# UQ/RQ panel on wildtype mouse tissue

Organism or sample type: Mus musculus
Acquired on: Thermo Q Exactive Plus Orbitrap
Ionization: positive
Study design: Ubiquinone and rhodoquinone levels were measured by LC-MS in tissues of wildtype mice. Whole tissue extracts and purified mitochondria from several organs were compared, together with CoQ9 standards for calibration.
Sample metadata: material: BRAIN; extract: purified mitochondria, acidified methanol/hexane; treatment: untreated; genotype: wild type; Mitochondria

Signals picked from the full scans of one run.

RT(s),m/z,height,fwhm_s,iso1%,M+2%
307,947.711,3.2e4,6,-,-
307,917.714,8.1e4,15,51,-
307,644.601,7.4e4,6,53,28
307,741.649,5.6e4,9,43,-
307,948.749,4.8e4,9,-,-
307,891.678,4.4e4,9,-,-
307,820.745,3.1e4,4,-,-
307,820.617,3.0e4,4,-,-
307,954.748,2.6e4,7,-,-
307,880.620,2.2e4,10,-,-
308,823.671,6.2e4,4,-,-
308,986.793,3.8e4,7,94,-
308,884.201,2.7e4,6,-,-
308,794.573,2.5e4,4,-,-
309,814.680,7.8e4,5,-,-
309,818.620,4.5e4,7,-,-
309,686.540,3.2e4,176,-,-
309,795.621,3.0e4,4,-,-
309,694.652,2.2e4,16,-,-
309,606.617,9.6e4,7,-,-
309,822.678,9.2e4,3,-,-
309,798.683,9.1e4,9,-,-
309,791.577,6.6e4,5,-,-
309,801.620,5.6e4,3,-,-
309,860.678,4.6e4,4,78,-
309,827.648,4.4e4,3,-,-
309,811.563,2.4e4,3,-,-
309,687.535,2.3e4,8,-,-
309,700.559,2.2e4,12,-,-
309,857.730,2.2e4,11,-,-
310,698.560,9.6e4,4,-,-
310,836.594,4.0e4,4,-,-
310,865.659,3.9e4,4,65,-
310,607.628,3.6e4,5,-,-
310,743.638,2.9e4,8,-,-
310,724.668,2.5e4,7,-,-
310,676.665,2.4e4,7,-,-
310,620.595,2.4e4,5,-,-
310,645.487,2.2e4,7,-,-
310,705.505,4.2e4,6,58,-
310,708.646,2.8e4,4,-,-
310,874.782,2.3e4,12,-,-
310,812.524,2.3e4,15,-,-
311,858.661,8.6e4,6,-,-
311,884.721,7.7e4,14,75,-
311,912.734,5.7e4,4,-,-
311,863.610,5.4e4,6,56,-
311,889.661,5.1e4,4,-,-
311,870.715,3.6e4,5,-,-
311,991.743,2.6e4,16,66,-
311,757.678,2.5e4,8,-,-
311,913.220,2.4e4,6,-,-
311,790.578,2.4e4,5,-,-
312,651.650,1.0e5,6,-,-
312,950.808,1.0e5,7,69,-
312,929.736,8.1e4,14,-,-
312,722.509,7.6e4,26,50,-
312,924.790,7.3e4,5,85,58
312,928.738,5.6e4,10,-,-
312,815.691,4.1e4,7,-,-
312,843.705,3.2e4,7,-,-
312,641.587,2.8e4,15,-,-
312,955.757,6.6e4,7,-,-
312,976.820,6.5e4,3,70,-
312,688.642,4.7e4,5,70,-
312,981.779,4.6e4,14,73,-
312,826.697,4.1e4,6,-,-
312,750.532,3.7e4,5,-,-
312,899.771,3.6e4,6,-,-
312,669.537,3.0e4,5,-,-
312,749.540,2.6e4,6,-,-
313,644.629,9.7e4,5,-,-
313,916.712,9.3e4,11,-,-
313,744.588,6.6e4,4,-,-
313,799.689,5.9e4,10,-,-
313,645.641,5.2e4,6,-,-
313,921.711,4.7e4,10,-,-
313,918.713,4.0e4,5,-,-
313,947.726,3.8e4,17,-,-
313,890.755,3.6e4,4,-,-
313,727.556,3.5e4,3,-,-
313,910.762,3.4e4,4,-,-
313,764.718,3.1e4,8,-,-
313,684.639,2.9e4,4,69,-
313,939.788,2.8e4,5,-,-
313,959.755,2.8e4,6,-,-
314,942.772,6.4e4,2,92,-
314,893.712,6.3e4,9,-,-
314,902.722,4.8e4,4,84,59
314,801.669,3.8e4,12,-,-
314,888.768,3.3e4,9,-,-
314,803.624,3.1e4,10,-,-
314,669.416,2.7e4,4,-,-
314,804.606,2.6e4,20,-,-
314,872.751,2.5e4,7,-,-
314,772.673,9.3e4,4,62,-
314,611.618,4.9e4,4,-,-
314,958.767,4.6e4,9,63,-
314,919.722,4.1e4,10,-,-
314,811.694,3.3e4,4,-,-
